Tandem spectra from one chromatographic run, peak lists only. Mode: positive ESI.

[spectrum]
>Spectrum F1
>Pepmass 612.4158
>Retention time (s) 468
|mass|I(rel)|
|---|---|
|612.416|1.00|
|610.724|0.21|
|447.295|0.06|
|505.335|0.06|
|389.252|0.06|
|117.095|0.05|
|175.138|0.05|
|563.379|0.04|
|331.210|0.02|
|233.179|0.02|

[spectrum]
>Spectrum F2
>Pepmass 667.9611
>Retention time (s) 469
|mass|I(rel)|
|---|---|
|665.097|1.00|
|665.432|0.78|
|664.762|0.68|
|665.763|0.34|
|117.095|0.34|
|610.411|0.33|
|175.137|0.29|
|664.447|0.28|
|610.077|0.24|
|389.252|0.24|

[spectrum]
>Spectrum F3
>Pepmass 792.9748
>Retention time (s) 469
|mass|I(rel)|
|---|---|
|792.976|1.00|
|781.985|0.71|
|782.485|0.65|
|782.987|0.32|
|438.180|0.18|
|783.489|0.13|
|496.221|0.12|
|380.138|0.11|
|554.262|0.08|
|117.096|0.06|

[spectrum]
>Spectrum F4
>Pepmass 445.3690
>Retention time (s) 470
|mass|I(rel)|
|---|---|
|165.094|1.00|
|443.338|0.63|
|149.097|0.17|
|191.110|0.15|
|189.130|0.10|
|163.114|0.09|
|177.093|0.09|
|205.124|0.08|
|189.093|0.07|
|167.069|0.06|

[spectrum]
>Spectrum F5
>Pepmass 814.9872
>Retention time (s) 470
|mass|I(rel)|
|---|---|
|814.987|1.00|
|803.995|0.74|
|804.499|0.67|
|804.998|0.41|
|424.163|0.16|
|482.205|0.16|
|805.500|0.12|
|540.245|0.10|
|366.122|0.09|
|598.289|0.06|

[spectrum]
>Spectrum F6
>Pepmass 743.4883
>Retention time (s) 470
|mass|I(rel)|
|---|---|
|743.488|1.00|
|117.095|0.07|
|175.136|0.05|
|389.251|0.04|
|233.177|0.03|
|447.294|0.03|
|709.441|0.03|
|157.107|0.03|
|651.391|0.03|
|477.263|0.03|

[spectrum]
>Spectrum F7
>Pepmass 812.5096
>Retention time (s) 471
|mass|I(rel)|
|---|---|
|804.497|1.00|
|803.996|0.97|
|809.527|0.68|
|805.000|0.60|
|810.027|0.58|
|810.528|0.32|
|424.162|0.30|
|482.205|0.26|
|805.500|0.23|
|540.247|0.17|

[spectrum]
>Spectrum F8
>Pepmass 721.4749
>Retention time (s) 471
|mass|I(rel)|
|---|---|
|721.475|1.00|
|117.095|0.08|
|175.136|0.06|
|447.295|0.04|
|491.285|0.03|
|549.322|0.03|
|157.107|0.03|
|665.415|0.03|
|233.177|0.03|
|607.368|0.03|

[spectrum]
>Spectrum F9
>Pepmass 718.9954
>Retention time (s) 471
|mass|I(rel)|
|---|---|
|117.095|1.00|
|175.136|0.96|
|306.281|0.76|
|665.416|0.53|
|233.177|0.50|
|115.079|0.48|
|433.243|0.43|
|447.294|0.37|
|607.368|0.37|
|389.252|0.36|

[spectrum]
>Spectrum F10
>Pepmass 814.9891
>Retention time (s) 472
|mass|I(rel)|
|---|---|
|814.988|1.00|
|803.998|0.76|
|804.498|0.68|
|804.999|0.43|
|424.163|0.20|
|482.206|0.15|
|805.500|0.14|
|540.247|0.12|
|811.505|0.11|
|811.004|0.10|

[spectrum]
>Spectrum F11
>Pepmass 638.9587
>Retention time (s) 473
|mass|I(rel)|
|---|---|
|635.748|1.00|
|636.083|0.93|
|635.413|0.89|
|117.095|0.69|
|447.298|0.39|
|389.254|0.36|
|636.410|0.33|
|175.137|0.32|
|621.414|0.27|
|505.337|0.27|

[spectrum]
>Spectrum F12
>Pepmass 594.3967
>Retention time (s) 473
|mass|I(rel)|
|---|---|
|591.384|1.00|
|591.719|0.77|
|117.094|0.65|
|175.136|0.62|
|447.296|0.52|
|389.250|0.44|
|115.079|0.43|
|563.375|0.39|
|371.241|0.38|
|592.376|0.34|

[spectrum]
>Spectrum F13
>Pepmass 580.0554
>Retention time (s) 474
|mass|I(rel)|
|---|---|
|389.252|1.00|
|447.296|0.93|
|577.042|0.61|
|577.398|0.61|
|117.094|0.61|
|363.164|0.52|
|175.136|0.50|
|505.336|0.42|
|313.200|0.41|
|421.204|0.38|

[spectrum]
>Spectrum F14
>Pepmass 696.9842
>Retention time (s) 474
|mass|I(rel)|
|---|---|
|117.094|1.00|
|175.136|0.67|
|233.178|0.41|
|157.109|0.40|
|133.090|0.35|
|157.125|0.35|
|679.424|0.34|
|447.292|0.34|
|621.381|0.33|
|563.333|0.30|

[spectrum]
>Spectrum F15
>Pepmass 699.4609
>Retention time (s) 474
|mass|I(rel)|
|---|---|
|699.461|1.00|
|117.095|0.07|
|175.137|0.04|
|117.058|0.04|
|233.177|0.04|
|447.296|0.04|
|389.219|0.03|
|670.968|0.03|
|313.200|0.03|
|99.085|0.03|

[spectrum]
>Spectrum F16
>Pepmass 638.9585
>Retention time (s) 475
|mass|I(rel)|
|---|---|
|635.751|1.00|
|636.081|0.98|
|635.410|0.85|
|175.137|0.72|
|117.095|0.70|
|447.293|0.68|
|389.253|0.64|
|636.415|0.48|
|505.335|0.45|
|563.378|0.40|

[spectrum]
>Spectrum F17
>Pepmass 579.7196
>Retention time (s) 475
|mass|I(rel)|
|---|---|
|577.041|1.00|
|576.705|0.70|
|389.254|0.64|
|577.384|0.62|
|447.292|0.62|
|175.137|0.50|
|505.334|0.40|
|117.092|0.39|
|157.126|0.37|
|331.209|0.33|

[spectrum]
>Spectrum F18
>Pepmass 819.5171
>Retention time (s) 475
|mass|I(rel)|
|---|---|
|816.533|1.00|
|811.006|0.99|
|811.507|0.94|
|817.035|0.90|
|812.007|0.62|
|817.540|0.50|
|496.218|0.26|
|438.178|0.23|
|812.507|0.23|
|117.095|0.19|

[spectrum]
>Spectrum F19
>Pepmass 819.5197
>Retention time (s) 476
|mass|I(rel)|
|---|---|
|811.005|1.00|
|811.506|0.91|
|816.536|0.83|
|817.035|0.78|
|812.007|0.56|
|817.539|0.44|
|812.509|0.26|
|438.177|0.25|
|496.220|0.22|
|554.261|0.18|

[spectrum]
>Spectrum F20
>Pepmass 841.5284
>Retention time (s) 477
|mass|I(rel)|
|---|---|
|833.518|1.00|
|833.018|0.96|
|834.021|0.65|
|839.047|0.44|
|838.544|0.42|
|834.524|0.24|
|482.204|0.23|
|839.552|0.22|
|838.003|0.21|
|424.163|0.20|

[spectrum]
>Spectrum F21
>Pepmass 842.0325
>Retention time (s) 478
|mass|I(rel)|
|---|---|
|833.018|1.00|
|833.520|0.73|
|834.020|0.43|
|839.047|0.24|
|424.164|0.24|
|834.523|0.24|
|482.206|0.23|
|838.546|0.23|
|117.095|0.16|
|366.122|0.15|

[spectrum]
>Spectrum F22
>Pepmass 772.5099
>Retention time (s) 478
|mass|I(rel)|
|---|---|
|772.509|1.00|
|117.095|0.12|
|175.136|0.08|
|709.440|0.07|
|447.293|0.07|
|157.126|0.07|
|157.106|0.06|
|389.255|0.06|
|99.085|0.05|
|233.178|0.05|

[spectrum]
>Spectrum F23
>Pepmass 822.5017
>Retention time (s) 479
|mass|I(rel)|
|---|---|
|822.499|1.00|
|811.005|0.91|
|811.506|0.90|
|812.008|0.53|
|438.179|0.28|
|812.511|0.19|
|496.220|0.18|
|380.137|0.13|
|117.095|0.12|
|554.264|0.12|

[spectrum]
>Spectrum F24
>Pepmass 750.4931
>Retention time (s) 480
|mass|I(rel)|
|---|---|
|750.495|1.00|
|117.094|0.12|
|175.137|0.08|
|747.820|0.08|
|233.177|0.06|
|747.486|0.06|
|665.422|0.05|
|157.127|0.05|
|186.127|0.05|
|491.284|0.05|

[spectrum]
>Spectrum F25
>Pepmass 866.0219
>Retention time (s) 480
|mass|I(rel)|
|---|---|
|866.020|1.00|
|855.031|0.97|
|855.532|0.82|
|856.033|0.50|
|410.148|0.20|
|856.533|0.19|
|468.188|0.17|
|526.227|0.16|
|352.105|0.12|
|584.269|0.09|

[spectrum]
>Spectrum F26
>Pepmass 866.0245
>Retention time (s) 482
|mass|I(rel)|
|---|---|
|866.020|1.00|
|855.530|0.80|
|855.029|0.80|
|856.033|0.49|
|468.189|0.22|
|856.534|0.19|
|410.148|0.19|
|526.230|0.13|
|862.035|0.11|
|862.536|0.09|

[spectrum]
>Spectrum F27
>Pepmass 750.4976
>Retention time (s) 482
|mass|I(rel)|
|---|---|
|750.493|1.00|
|747.483|0.15|
|747.820|0.12|
|748.154|0.12|
|117.096|0.08|
|748.478|0.06|
|175.135|0.05|
|505.333|0.05|
|447.299|0.04|
|313.199|0.04|

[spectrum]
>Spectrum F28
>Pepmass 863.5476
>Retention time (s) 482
|mass|I(rel)|
|---|---|
|855.530|1.00|
|855.028|0.87|
|856.030|0.57|
|410.146|0.24|
|856.536|0.22|
|468.190|0.21|
|526.229|0.19|
|117.094|0.16|
|352.106|0.15|
|175.136|0.14|

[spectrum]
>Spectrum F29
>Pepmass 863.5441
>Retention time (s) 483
|mass|I(rel)|
|---|---|
|855.032|1.00|
|855.531|0.85|
|856.033|0.52|
|117.094|0.23|
|856.535|0.22|
|468.188|0.22|
|526.234|0.21|
|410.145|0.20|
|210.045|0.15|
|860.015|0.14|

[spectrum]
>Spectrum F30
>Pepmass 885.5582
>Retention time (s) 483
|mass|I(rel)|
|---|---|
|877.545|1.00|
|877.043|1.00|
|878.048|0.76|
|396.132|0.33|
|878.547|0.30|
|454.174|0.28|
|512.217|0.22|
|570.257|0.19|
|210.045|0.19|
|117.094|0.19|

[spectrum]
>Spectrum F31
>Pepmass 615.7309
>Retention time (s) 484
|mass|I(rel)|
|---|---|
|615.730|1.00|
|389.250|0.18|
|117.094|0.15|
|505.301|0.15|
|505.337|0.14|
|447.297|0.13|
|563.369|0.13|
|175.138|0.10|
|612.406|0.10|
|103.044|0.09|

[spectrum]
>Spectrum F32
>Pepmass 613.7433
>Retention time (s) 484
|mass|I(rel)|
|---|---|
|610.730|1.00|
|611.068|0.61|
|117.094|0.57|
|611.403|0.55|
|389.254|0.48|
|175.133|0.38|
|87.048|0.35|
|447.307|0.33|
|505.314|0.24|
|233.179|0.24|

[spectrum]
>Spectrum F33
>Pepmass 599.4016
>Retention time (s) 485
|mass|I(rel)|
|---|---|
|389.254|1.00|
|117.095|0.72|
|563.382|0.66|
|175.135|0.61|
|371.237|0.59|
|596.054|0.55|
|596.387|0.51|
|157.109|0.49|
|505.336|0.49|
|447.294|0.48|

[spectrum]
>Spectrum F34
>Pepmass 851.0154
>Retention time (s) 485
|mass|I(rel)|
|---|---|
|851.017|1.00|
|840.026|0.83|
|840.526|0.80|
|841.028|0.43|
|841.529|0.20|
|496.219|0.19|
|438.178|0.17|
|808.001|0.14|
|380.135|0.12|
|554.261|0.12|

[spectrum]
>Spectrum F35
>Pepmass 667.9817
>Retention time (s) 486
|mass|I(rel)|
|---|---|
|117.095|1.00|
|664.428|0.85|
|389.259|0.59|
|447.296|0.51|
|664.757|0.50|
|175.135|0.37|
|665.102|0.35|
|233.178|0.31|
|157.128|0.26|
|210.050|0.25|

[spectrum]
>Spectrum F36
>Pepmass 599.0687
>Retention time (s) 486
|mass|I(rel)|
|---|---|
|596.385|1.00|
|389.251|0.67|
|596.041|0.65|
|447.301|0.63|
|313.199|0.60|
|563.375|0.58|
|505.336|0.55|
|117.094|0.53|
|175.138|0.51|
|596.724|0.48|

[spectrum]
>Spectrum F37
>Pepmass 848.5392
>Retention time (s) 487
|mass|I(rel)|
|---|---|
|840.527|1.00|
|840.024|0.92|
|841.027|0.62|
|846.058|0.62|
|845.555|0.54|
|845.006|0.31|
|846.557|0.27|
|841.531|0.27|
|438.179|0.23|
|496.222|0.22|

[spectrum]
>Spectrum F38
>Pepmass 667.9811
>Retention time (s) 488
|mass|I(rel)|
|---|---|
|664.426|1.00|
|175.136|0.82|
|117.096|0.75|
|389.255|0.66|
|447.294|0.57|
|664.768|0.57|
|505.336|0.54|
|665.096|0.49|
|157.126|0.38|
|115.080|0.38|

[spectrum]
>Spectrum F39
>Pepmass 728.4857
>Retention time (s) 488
|mass|I(rel)|
|---|---|
|728.482|1.00|
|117.094|0.07|
|306.283|0.05|
|447.284|0.05|
|389.224|0.05|
|726.446|0.05|
|447.258|0.04|
|233.177|0.04|
|389.254|0.04|
|621.383|0.04|

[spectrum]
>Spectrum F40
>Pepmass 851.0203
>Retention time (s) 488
|mass|I(rel)|
|---|---|
|851.017|1.00|
|840.028|0.77|
|840.526|0.69|
|841.029|0.37|
|438.181|0.21|
|808.001|0.14|
|496.220|0.14|
|841.533|0.13|
|117.095|0.10|
|175.137|0.09|

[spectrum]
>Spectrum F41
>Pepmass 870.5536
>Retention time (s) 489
|mass|I(rel)|
|---|---|
|862.041|1.00|
|862.542|0.90|
|863.042|0.70|
|867.571|0.58|
|868.071|0.43|
|863.542|0.26|
|868.574|0.24|
|482.208|0.20|
|424.163|0.19|
|867.029|0.19|

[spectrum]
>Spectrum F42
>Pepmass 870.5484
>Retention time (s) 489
|mass|I(rel)|
|---|---|
|862.541|1.00|
|862.039|1.00|
|863.042|0.69|
|867.566|0.47|
|868.069|0.46|
|424.166|0.30|
|868.571|0.29|
|482.206|0.27|
|863.539|0.23|
|867.027|0.18|

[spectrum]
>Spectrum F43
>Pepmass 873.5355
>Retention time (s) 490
|mass|I(rel)|
|---|---|
|873.530|1.00|
|862.039|0.76|
|862.541|0.74|
|863.039|0.46|
|863.541|0.18|
|424.163|0.16|
|482.206|0.12|
|540.250|0.10|
|117.096|0.09|
|598.285|0.08|

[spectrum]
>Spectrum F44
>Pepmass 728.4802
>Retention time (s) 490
|mass|I(rel)|
|---|---|
|728.481|1.00|
|306.283|0.12|
|117.094|0.09|
|447.290|0.07|
|389.252|0.06|
|186.126|0.05|
|175.138|0.04|
|699.482|0.04|
|115.080|0.04|
|726.436|0.04|

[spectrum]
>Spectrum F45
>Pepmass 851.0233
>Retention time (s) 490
|mass|I(rel)|
|---|---|
|851.015|1.00|
|840.025|0.89|
|840.530|0.72|
|841.030|0.46|
|438.176|0.19|
|841.529|0.18|
|496.221|0.18|
|808.002|0.17|
|117.095|0.16|
|380.136|0.15|

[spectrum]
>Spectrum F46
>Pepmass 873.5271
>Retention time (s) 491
|mass|I(rel)|
|---|---|
|873.532|1.00|
|862.039|0.77|
|862.539|0.73|
|863.042|0.39|
|482.206|0.20|
|863.544|0.20|
|424.162|0.18|
|540.247|0.11|
|366.121|0.10|
|117.094|0.10|

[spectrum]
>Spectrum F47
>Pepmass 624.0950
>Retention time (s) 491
|mass|I(rel)|
|---|---|
|622.029|1.00|
|621.413|0.75|
|620.743|0.74|
|117.094|0.60|
|563.376|0.32|
|175.135|0.32|
|447.292|0.30|
|505.332|0.28|
|620.407|0.26|
|621.069|0.26|

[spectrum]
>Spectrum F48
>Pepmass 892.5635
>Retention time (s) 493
|mass|I(rel)|
|---|---|
|884.553|1.00|
|884.052|0.96|
|885.056|0.61|
|885.556|0.24|
|410.150|0.21|
|468.186|0.19|
|890.080|0.19|
|210.044|0.18|
|526.231|0.18|
|889.040|0.15|

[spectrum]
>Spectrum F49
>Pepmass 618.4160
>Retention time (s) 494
|mass|I(rel)|
|---|---|
|615.386|1.00|
|616.064|0.88|
|615.717|0.73|
|117.095|0.58|
|157.125|0.57|
|616.377|0.53|
|175.136|0.46|
|371.242|0.44|
|103.043|0.43|
|447.290|0.43|

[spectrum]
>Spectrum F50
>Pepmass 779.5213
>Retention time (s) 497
|mass|I(rel)|
|---|---|
|779.515|1.00|
|117.095|0.12|
|175.136|0.11|
|563.382|0.06|
|331.212|0.05|
|389.250|0.05|
|665.414|0.05|
|777.538|0.05|
|215.149|0.04|
|607.365|0.04|

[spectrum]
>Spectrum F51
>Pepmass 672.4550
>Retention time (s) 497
|mass|I(rel)|
|---|---|
|670.456|1.00|
|669.446|0.23|
|117.096|0.21|
|175.135|0.13|
|614.748|0.13|
|669.941|0.12|
|115.080|0.09|
|233.178|0.08|
|505.338|0.07|
|447.298|0.07|

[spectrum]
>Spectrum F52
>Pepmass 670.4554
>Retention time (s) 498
|mass|I(rel)|
|---|---|
|670.455|1.00|
|668.068|0.34|
|117.095|0.27|
|668.403|0.26|
|667.735|0.25|
|668.742|0.21|
|389.251|0.14|
|614.750|0.14|
|133.091|0.12|
|89.064|0.11|

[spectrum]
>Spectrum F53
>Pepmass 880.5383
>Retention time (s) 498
|mass|I(rel)|
|---|---|
|880.542|1.00|
|869.547|0.81|
|869.047|0.65|
|870.049|0.35|
|870.550|0.21|
|438.177|0.13|
|496.223|0.12|
|117.096|0.11|
|175.138|0.09|
|877.543|0.09|

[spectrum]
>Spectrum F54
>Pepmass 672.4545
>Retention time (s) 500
|mass|I(rel)|
|---|---|
|670.459|1.00|
|669.447|0.21|
|117.095|0.19|
|389.251|0.18|
|669.953|0.17|
|175.136|0.16|
|210.047|0.16|
|665.411|0.14|
|669.095|0.12|
|669.742|0.12|

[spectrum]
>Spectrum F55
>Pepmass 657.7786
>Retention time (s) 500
|mass|I(rel)|
|---|---|
|117.094|1.00|
|175.138|0.87|
|133.090|0.66|
|389.257|0.65|
|655.389|0.61|
|655.089|0.59|
|99.084|0.55|
|447.296|0.49|
|505.340|0.45|
|654.756|0.45|

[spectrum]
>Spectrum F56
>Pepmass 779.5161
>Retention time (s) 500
|mass|I(rel)|
|---|---|
|779.518|1.00|
|777.526|0.07|
|175.136|0.06|
|233.176|0.06|
|447.294|0.06|
|117.096|0.05|
|389.248|0.04|
|505.332|0.04|
|777.165|0.04|
|665.419|0.04|

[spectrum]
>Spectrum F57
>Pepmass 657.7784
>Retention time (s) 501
|mass|I(rel)|
|---|---|
|117.095|1.00|
|115.082|0.45|
|655.400|0.39|
|655.736|0.34|
|331.215|0.31|
|505.337|0.31|
|175.139|0.29|
|654.758|0.27|
|563.379|0.27|
|389.254|0.26|

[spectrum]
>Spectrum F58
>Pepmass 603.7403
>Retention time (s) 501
|mass|I(rel)|
|---|---|
|117.096|1.00|
|103.044|0.82|
|175.138|0.77|
|601.718|0.76|
|447.295|0.72|
|424.161|0.68|
|601.054|0.65|
|389.251|0.58|
|429.283|0.55|
|563.384|0.49|

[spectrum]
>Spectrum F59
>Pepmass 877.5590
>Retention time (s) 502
|mass|I(rel)|
|---|---|
|869.546|1.00|
|869.048|0.97|
|870.053|0.62|
|874.572|0.45|
|875.076|0.35|
|874.030|0.30|
|870.552|0.29|
|873.532|0.25|
|875.579|0.23|
|117.095|0.23|

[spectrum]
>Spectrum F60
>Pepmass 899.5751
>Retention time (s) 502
|mass|I(rel)|
|---|---|
|891.061|1.00|
|891.560|0.89|
|892.065|0.58|
|897.089|0.54|
|896.591|0.37|
|892.564|0.28|
|897.596|0.26|
|540.245|0.22|
|424.163|0.21|
|482.205|0.21|

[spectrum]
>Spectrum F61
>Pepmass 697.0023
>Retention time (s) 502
|mass|I(rel)|
|---|---|
|117.095|1.00|
|505.337|0.92|
|175.136|0.76|
|447.292|0.73|
|389.249|0.68|
|694.435|0.62|
|695.099|0.58|
|695.439|0.50|
|210.047|0.45|
|99.084|0.44|

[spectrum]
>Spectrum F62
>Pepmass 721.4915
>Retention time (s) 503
|mass|I(rel)|
|---|---|
|721.492|1.00|
|117.096|0.18|
|175.136|0.09|
|157.125|0.09|
|447.294|0.08|
|719.498|0.08|
|87.048|0.07|
|718.128|0.07|
|99.084|0.06|
|505.329|0.06|

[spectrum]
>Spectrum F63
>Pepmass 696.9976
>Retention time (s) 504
|mass|I(rel)|
|---|---|
|117.095|1.00|
|505.338|0.78|
|389.254|0.75|
|175.137|0.66|
|447.296|0.58|
|233.177|0.52|
|621.418|0.45|
|99.085|0.43|
|157.126|0.42|
|679.462|0.41|

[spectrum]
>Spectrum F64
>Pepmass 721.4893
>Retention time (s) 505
|mass|I(rel)|
|---|---|
|721.491|1.00|
|175.136|0.15|
|177.118|0.14|
|117.096|0.13|
|115.080|0.10|
|133.091|0.10|
|447.295|0.08|
|719.483|0.08|
|144.079|0.07|
|719.446|0.06|

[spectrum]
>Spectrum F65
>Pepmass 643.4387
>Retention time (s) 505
|mass|I(rel)|
|---|---|
|117.095|1.00|
|641.434|0.74|
|640.402|0.72|
|641.935|0.64|
|447.295|0.64|
|175.137|0.52|
|99.085|0.48|
|505.337|0.46|
|563.374|0.44|
|621.423|0.42|

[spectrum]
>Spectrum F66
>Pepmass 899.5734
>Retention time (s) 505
|mass|I(rel)|
|---|---|
|891.061|1.00|
|891.562|0.90|
|896.590|0.70|
|892.062|0.55|
|897.084|0.52|
|897.595|0.30|
|424.162|0.23|
|892.567|0.19|
|482.204|0.17|
|117.096|0.16|

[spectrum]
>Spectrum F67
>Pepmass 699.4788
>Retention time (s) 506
|mass|I(rel)|
|---|---|
|699.479|1.00|
|175.136|0.06|
|117.094|0.06|
|447.293|0.06|
|505.336|0.05|
|389.254|0.05|
|563.374|0.04|
|331.210|0.03|
|621.416|0.03|
|679.458|0.03|

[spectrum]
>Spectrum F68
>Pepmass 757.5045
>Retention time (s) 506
|mass|I(rel)|
|---|---|
|757.502|1.00|
|117.096|0.07|
|737.476|0.06|
|679.427|0.06|
|175.138|0.05|
|505.325|0.05|
|563.356|0.05|
|233.177|0.03|
|621.380|0.03|
|389.250|0.03|

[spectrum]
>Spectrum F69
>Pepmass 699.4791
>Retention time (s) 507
|mass|I(rel)|
|---|---|
|699.480|1.00|
|117.095|0.12|
|447.295|0.08|
|621.422|0.07|
|389.254|0.06|
|175.136|0.06|
|563.383|0.05|
|505.337|0.05|
|679.468|0.04|
|697.086|0.03|

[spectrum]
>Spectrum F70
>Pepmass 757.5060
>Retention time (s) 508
|mass|I(rel)|
|---|---|
|757.503|1.00|
|117.095|0.09|
|447.294|0.07|
|99.086|0.05|
|233.178|0.05|
|157.125|0.05|
|389.255|0.04|
|447.260|0.04|
|621.389|0.04|
|186.128|0.04|

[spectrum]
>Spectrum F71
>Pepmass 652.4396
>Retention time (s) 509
|mass|I(rel)|
|---|---|
|649.421|1.00|
|650.741|0.63|
|117.096|0.59|
|87.049|0.50|
|590.405|0.48|
|133.093|0.40|
|447.293|0.40|
|590.737|0.40|
|650.088|0.39|
|630.419|0.39|

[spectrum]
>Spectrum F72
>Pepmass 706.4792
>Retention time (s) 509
|mass|I(rel)|
|---|---|
|117.095|1.00|
|175.138|0.68|
|157.127|0.46|
|177.114|0.43|
|648.772|0.41|
|649.109|0.40|
|703.462|0.38|
|649.434|0.35|
|699.764|0.32|
|447.295|0.31|

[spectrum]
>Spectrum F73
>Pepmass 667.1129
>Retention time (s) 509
|mass|I(rel)|
|---|---|
|664.435|1.00|
|665.423|0.74|
|665.071|0.67|
|210.047|0.54|
|447.291|0.47|
|117.094|0.45|
|482.207|0.37|
|99.084|0.34|
|133.090|0.33|
|157.125|0.31|

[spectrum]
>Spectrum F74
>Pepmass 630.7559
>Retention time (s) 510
|mass|I(rel)|
|---|---|
|630.751|1.00|
|628.380|0.48|
|628.718|0.44|
|447.295|0.43|
|629.045|0.32|
|355.075|0.30|
|389.253|0.29|
|505.341|0.24|
|563.378|0.24|
|625.388|0.21|

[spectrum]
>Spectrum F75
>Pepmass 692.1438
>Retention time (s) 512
|mass|I(rel)|
|---|---|
|117.095|1.00|
|447.291|0.76|
|115.080|0.69|
|175.138|0.59|
|99.085|0.56|
|389.256|0.54|
|133.090|0.52|
|233.179|0.47|
|563.380|0.38|
|177.116|0.36|

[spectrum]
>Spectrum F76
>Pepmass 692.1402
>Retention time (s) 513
|mass|I(rel)|
|---|---|
|117.095|1.00|
|175.136|0.50|
|505.336|0.43|
|389.251|0.40|
|447.287|0.38|
|87.048|0.37|
|99.086|0.33|
|634.427|0.32|
|133.088|0.31|
|684.755|0.27|

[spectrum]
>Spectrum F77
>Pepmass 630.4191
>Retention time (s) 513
|mass|I(rel)|
|---|---|
|630.417|1.00|
|628.381|0.37|
|628.713|0.36|
|175.137|0.16|
|338.090|0.15|
|355.074|0.14|
|99.084|0.13|
|117.095|0.13|
|447.294|0.13|
|505.336|0.13|

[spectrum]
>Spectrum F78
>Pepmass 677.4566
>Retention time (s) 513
|mass|I(rel)|
|---|---|
|117.096|1.00|
|175.136|0.80|
|674.779|0.78|
|177.114|0.56|
|115.078|0.55|
|674.404|0.53|
|144.079|0.49|
|619.754|0.46|
|157.127|0.45|
|674.449|0.41|

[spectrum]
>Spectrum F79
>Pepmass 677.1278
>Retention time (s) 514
|mass|I(rel)|
|---|---|
|117.094|1.00|
|674.103|0.58|
|133.089|0.56|
|177.115|0.49|
|175.138|0.47|
|675.092|0.46|
|87.047|0.45|
|447.291|0.43|
|619.411|0.42|
|157.127|0.42|

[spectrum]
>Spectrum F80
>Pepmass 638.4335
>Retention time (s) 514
|mass|I(rel)|
|---|---|
|87.049|1.00|
|635.731|0.87|
|117.096|0.74|
|175.137|0.62|
|635.406|0.60|
|636.400|0.53|
|505.336|0.52|
|389.251|0.50|
|447.292|0.46|
|636.069|0.44|

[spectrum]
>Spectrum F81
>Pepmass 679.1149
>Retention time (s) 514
|mass|I(rel)|
|---|---|
|679.113|1.00|
|677.406|0.31|
|677.076|0.21|
|676.423|0.18|
|117.096|0.18|
|89.061|0.14|
|447.286|0.14|
|676.088|0.11|
|175.136|0.11|
|133.091|0.10|

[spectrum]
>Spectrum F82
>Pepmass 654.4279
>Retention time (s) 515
|mass|I(rel)|
|---|---|
|654.425|1.00|
|117.095|0.16|
|447.296|0.15|
|389.254|0.12|
|133.091|0.12|
|371.242|0.12|
|505.332|0.12|
|407.191|0.11|
|563.382|0.11|
|87.048|0.10|

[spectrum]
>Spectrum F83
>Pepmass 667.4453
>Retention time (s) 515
|mass|I(rel)|
|---|---|
|664.439|1.00|
|664.106|0.66|
|664.773|0.66|
|665.100|0.36|
|117.095|0.27|
|665.437|0.25|
|175.135|0.17|
|609.748|0.15|
|505.332|0.15|
|563.379|0.14|

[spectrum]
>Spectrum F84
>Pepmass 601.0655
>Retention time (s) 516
|mass|I(rel)|
|---|---|
|601.063|1.00|
|389.254|0.17|
|447.299|0.16|
|505.335|0.14|
|483.303|0.12|
|133.091|0.12|
|117.095|0.12|
|175.133|0.09|
|313.201|0.09|
|541.345|0.08|

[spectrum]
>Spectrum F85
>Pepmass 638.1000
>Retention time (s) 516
|mass|I(rel)|
|---|---|
|117.095|1.00|
|635.085|0.99|
|175.137|0.89|
|635.727|0.80|
|635.149|0.70|
|447.291|0.70|
|635.407|0.66|
|389.257|0.65|
|636.065|0.62|
|636.149|0.53|

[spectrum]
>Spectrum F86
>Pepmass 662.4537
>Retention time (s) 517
|mass|I(rel)|
|---|---|
|659.771|1.00|
|447.294|0.94|
|117.096|0.93|
|659.431|0.76|
|177.115|0.75|
|660.422|0.75|
|133.087|0.63|
|660.110|0.60|
|175.137|0.59|
|99.084|0.54|

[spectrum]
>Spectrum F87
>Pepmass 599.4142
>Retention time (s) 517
|mass|I(rel)|
|---|---|
|117.095|1.00|
|389.255|0.76|
|233.178|0.67|
|447.292|0.65|
|505.333|0.64|
|175.136|0.59|
|537.329|0.54|
|115.080|0.47|
|371.242|0.47|
|595.371|0.45|

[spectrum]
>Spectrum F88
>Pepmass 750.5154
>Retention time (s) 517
|mass|I(rel)|
|---|---|
|750.512|1.00|
|747.149|0.15|
|747.488|0.12|
|117.094|0.11|
|175.135|0.10|
|389.252|0.07|
|505.335|0.06|
|447.290|0.06|
|133.089|0.06|
|746.809|0.06|

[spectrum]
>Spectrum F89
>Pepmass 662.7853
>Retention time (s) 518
|mass|I(rel)|
|---|---|
|117.095|1.00|
|175.136|0.75|
|99.086|0.53|
|133.089|0.47|
|115.078|0.44|
|660.403|0.41|
|659.761|0.40|
|447.293|0.37|
|89.063|0.30|
|659.443|0.30|

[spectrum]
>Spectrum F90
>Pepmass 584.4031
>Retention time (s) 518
|mass|I(rel)|
|---|---|
|301.158|1.00|
|299.140|0.84|
|582.372|0.65|
|447.297|0.57|
|505.334|0.56|
|133.091|0.52|
|89.065|0.44|
|117.094|0.43|
|99.084|0.43|
|563.372|0.40|

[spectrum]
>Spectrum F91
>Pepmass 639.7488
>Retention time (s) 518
|mass|I(rel)|
|---|---|
|639.750|1.00|
|117.095|0.22|
|505.337|0.13|
|175.136|0.12|
|389.256|0.12|
|103.044|0.12|
|447.292|0.12|
|363.164|0.09|
|637.424|0.09|
|636.403|0.09|

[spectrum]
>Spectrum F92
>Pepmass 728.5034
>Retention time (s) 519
|mass|I(rel)|
|---|---|
|728.502|1.00|
|117.095|0.11|
|175.139|0.09|
|447.299|0.07|
|505.339|0.06|
|389.254|0.05|
|563.379|0.05|
|621.426|0.05|
|133.090|0.05|
|233.179|0.04|

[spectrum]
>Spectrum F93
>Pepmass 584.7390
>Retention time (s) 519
|mass|I(rel)|
|---|---|
|301.157|1.00|
|389.255|0.60|
|447.291|0.53|
|117.096|0.52|
|581.374|0.50|
|582.384|0.40|
|175.139|0.34|
|493.302|0.34|
|299.139|0.33|
|505.328|0.30|

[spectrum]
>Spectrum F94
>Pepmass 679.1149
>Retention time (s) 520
|mass|I(rel)|
|---|---|
|679.114|1.00|
|677.414|0.52|
|677.071|0.17|
|117.095|0.14|
|389.250|0.14|
|563.376|0.12|
|624.419|0.11|
|447.298|0.11|
|175.136|0.11|
|505.339|0.11|

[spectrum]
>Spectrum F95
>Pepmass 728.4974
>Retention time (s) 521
|mass|I(rel)|
|---|---|
|728.500|1.00|
|505.335|0.08|
|447.292|0.08|
|117.095|0.08|
|621.420|0.06|
|563.379|0.06|
|389.251|0.06|
|175.138|0.05|
|233.177|0.04|
|679.455|0.04|

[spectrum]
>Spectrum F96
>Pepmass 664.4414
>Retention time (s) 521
|mass|I(rel)|
|---|---|
|664.441|1.00|
|662.738|0.15|
|662.402|0.15|
|117.096|0.13|
|447.292|0.11|
|175.135|0.10|
|389.251|0.10|
|610.086|0.08|
|491.311|0.07|
|505.336|0.07|

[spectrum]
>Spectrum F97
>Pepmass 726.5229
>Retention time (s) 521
|mass|I(rel)|
|---|---|
|175.137|1.00|
|117.094|0.97|
|505.336|0.83|
|389.253|0.76|
|447.293|0.75|
|621.422|0.62|
|233.179|0.53|
|563.377|0.51|
|723.138|0.40|
|723.469|0.38|

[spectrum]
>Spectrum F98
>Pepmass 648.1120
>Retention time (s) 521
|mass|I(rel)|
|---|---|
|117.094|1.00|
|396.135|0.74|
|389.255|0.70|
|338.094|0.67|
|175.136|0.64|
|447.295|0.60|
|645.088|0.57|
|99.084|0.56|
|505.334|0.56|
|89.063|0.55|

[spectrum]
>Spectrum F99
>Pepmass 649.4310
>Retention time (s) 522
|mass|I(rel)|
|---|---|
|649.430|1.00|
|117.094|0.18|
|647.725|0.17|
|175.137|0.17|
|647.427|0.16|
|389.250|0.15|
|396.129|0.14|
|133.090|0.13|
|338.090|0.13|
|621.418|0.12|

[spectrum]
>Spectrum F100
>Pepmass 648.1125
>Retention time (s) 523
|mass|I(rel)|
|---|---|
|117.095|1.00|
|505.334|0.78|
|447.293|0.70|
|175.137|0.66|
|133.090|0.58|
|396.133|0.55|
|563.378|0.48|
|233.179|0.47|
|389.252|0.45|
|338.090|0.42|

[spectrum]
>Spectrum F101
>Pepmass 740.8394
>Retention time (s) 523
|mass|I(rel)|
|---|---|
|117.094|1.00|
|99.085|0.68|
|133.090|0.49|
|175.138|0.48|
|737.496|0.43|
|157.128|0.42|
|89.064|0.32|
|87.047|0.32|
|233.178|0.32|
|447.292|0.29|

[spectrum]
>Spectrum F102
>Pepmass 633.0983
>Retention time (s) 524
|mass|I(rel)|
|---|---|
|447.296|1.00|
|117.095|0.90|
|175.135|0.76|
|630.077|0.76|
|505.336|0.75|
|233.180|0.73|
|621.421|0.73|
|410.150|0.68|
|87.049|0.67|
|89.065|0.67|

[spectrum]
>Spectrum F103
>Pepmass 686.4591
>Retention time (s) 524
|mass|I(rel)|
|---|---|
|683.438|1.00|
|117.095|0.85|
|684.758|0.78|
|684.427|0.76|
|664.439|0.68|
|133.089|0.54|
|175.137|0.52|
|683.781|0.46|
|447.287|0.45|
|683.102|0.43|

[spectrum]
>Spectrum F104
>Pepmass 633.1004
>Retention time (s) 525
|mass|I(rel)|
|---|---|
|389.251|1.00|
|505.334|0.80|
|117.094|0.79|
|175.137|0.71|
|563.374|0.55|
|133.090|0.54|
|447.292|0.46|
|630.083|0.41|
|157.126|0.41|
|621.412|0.40|

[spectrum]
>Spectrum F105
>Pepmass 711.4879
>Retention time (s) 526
|mass|I(rel)|
|---|---|
|117.095|1.00|
|175.136|0.79|
|708.465|0.53|
|133.090|0.51|
|157.126|0.48|
|709.121|0.39|
|89.064|0.38|
|177.117|0.36|
|708.134|0.34|
|709.458|0.33|

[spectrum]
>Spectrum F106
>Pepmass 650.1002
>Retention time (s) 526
|mass|I(rel)|
|---|---|
|650.097|1.00|
|647.730|0.39|
|447.295|0.28|
|648.393|0.28|
|389.253|0.26|
|648.064|0.26|
|563.377|0.22|
|117.095|0.21|
|175.135|0.21|
|505.336|0.20|

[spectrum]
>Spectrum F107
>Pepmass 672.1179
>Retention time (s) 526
|mass|I(rel)|
|---|---|
|669.431|1.00|
|669.935|0.94|
|670.439|0.57|
|117.094|0.35|
|669.103|0.35|
|670.083|0.24|
|447.293|0.20|
|175.138|0.19|
|668.759|0.18|
|133.089|0.17|

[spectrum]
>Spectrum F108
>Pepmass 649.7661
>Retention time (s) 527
|mass|I(rel)|
|---|---|
|649.765|1.00|
|648.057|0.17|
|447.292|0.15|
|505.339|0.15|
|647.724|0.14|
|117.096|0.12|
|175.137|0.09|
|621.418|0.09|
|133.090|0.08|
|563.382|0.08|

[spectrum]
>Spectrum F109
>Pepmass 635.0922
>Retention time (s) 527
|mass|I(rel)|
|---|---|
|635.086|1.00|
|633.047|0.16|
|447.295|0.15|
|389.248|0.12|
|633.384|0.11|
|117.094|0.11|
|505.329|0.10|
|632.157|0.09|
|632.404|0.08|
|175.134|0.08|

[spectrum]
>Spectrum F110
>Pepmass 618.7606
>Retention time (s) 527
|mass|I(rel)|
|---|---|
|117.095|1.00|
|133.089|0.83|
|447.294|0.81|
|505.336|0.65|
|175.136|0.60|
|87.048|0.56|
|563.375|0.50|
|233.175|0.44|
|389.252|0.43|
|89.063|0.41|

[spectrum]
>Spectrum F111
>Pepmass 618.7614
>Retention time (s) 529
|mass|I(rel)|
|---|---|
|447.295|1.00|
|175.136|0.89|
|117.095|0.89|
|389.253|0.86|
|505.336|0.70|
|99.084|0.58|
|157.125|0.47|
|448.300|0.45|
|371.243|0.40|
|87.049|0.40|

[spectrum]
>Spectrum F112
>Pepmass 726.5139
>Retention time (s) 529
|mass|I(rel)|
|---|---|
|117.095|1.00|
|175.137|0.77|
|389.254|0.70|
|563.374|0.67|
|505.335|0.62|
|447.294|0.62|
|157.128|0.45|
|621.419|0.44|
|233.177|0.38|
|718.446|0.34|

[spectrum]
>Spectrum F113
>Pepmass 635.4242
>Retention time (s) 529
|mass|I(rel)|
|---|---|
|635.421|1.00|
|633.722|0.27|
|389.250|0.23|
|447.291|0.22|
|633.382|0.22|
|633.053|0.21|
|117.096|0.17|
|563.375|0.15|
|621.413|0.14|
|175.136|0.13|

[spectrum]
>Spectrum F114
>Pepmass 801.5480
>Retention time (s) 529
|mass|I(rel)|
|---|---|
|801.545|1.00|
|175.137|0.09|
|117.094|0.09|
|505.340|0.06|
|389.253|0.06|
|157.127|0.06|
|447.290|0.05|
|651.429|0.05|
|593.384|0.04|
|477.302|0.04|

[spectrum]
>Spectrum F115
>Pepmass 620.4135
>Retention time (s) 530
|mass|I(rel)|
|---|---|
|620.411|1.00|
|447.292|0.15|
|389.252|0.12|
|117.094|0.09|
|505.336|0.08|
|563.374|0.07|
|483.305|0.06|
|313.199|0.06|
|133.090|0.06|
|331.208|0.05|

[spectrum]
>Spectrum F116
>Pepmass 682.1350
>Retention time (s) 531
|mass|I(rel)|
|---|---|
|117.095|1.00|
|133.090|0.65|
|679.435|0.62|
|679.117|0.56|
|175.136|0.56|
|678.778|0.54|
|233.177|0.42|
|447.291|0.42|
|157.124|0.38|
|115.079|0.36|

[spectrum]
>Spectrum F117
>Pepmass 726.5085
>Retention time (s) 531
|mass|I(rel)|
|---|---|
|117.094|1.00|
|175.136|0.95|
|723.133|0.76|
|505.333|0.71|
|447.294|0.58|
|99.083|0.56|
|157.126|0.56|
|621.421|0.55|
|722.801|0.50|
|679.468|0.50|

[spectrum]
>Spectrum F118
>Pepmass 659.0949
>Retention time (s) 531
|mass|I(rel)|
|---|---|
|659.096|1.00|
|117.095|0.28|
|133.089|0.16|
|389.248|0.16|
|175.137|0.15|
|447.290|0.14|
|505.335|0.11|
|657.408|0.11|
|87.048|0.10|
|563.377|0.09|

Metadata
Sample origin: Mus musculus
Acquired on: impact
Sample: extract: 50% methanol; method: LC-MS C18 positive ESI, maXis Impact; treatment: Trypanosoma cruzi infection (CL+Luc); health: Chagas disease (infected); material: feces; time: day 21 post-infection; latitude and longitude as deposited: 32.84 N, 117.26 W; infection phase: post
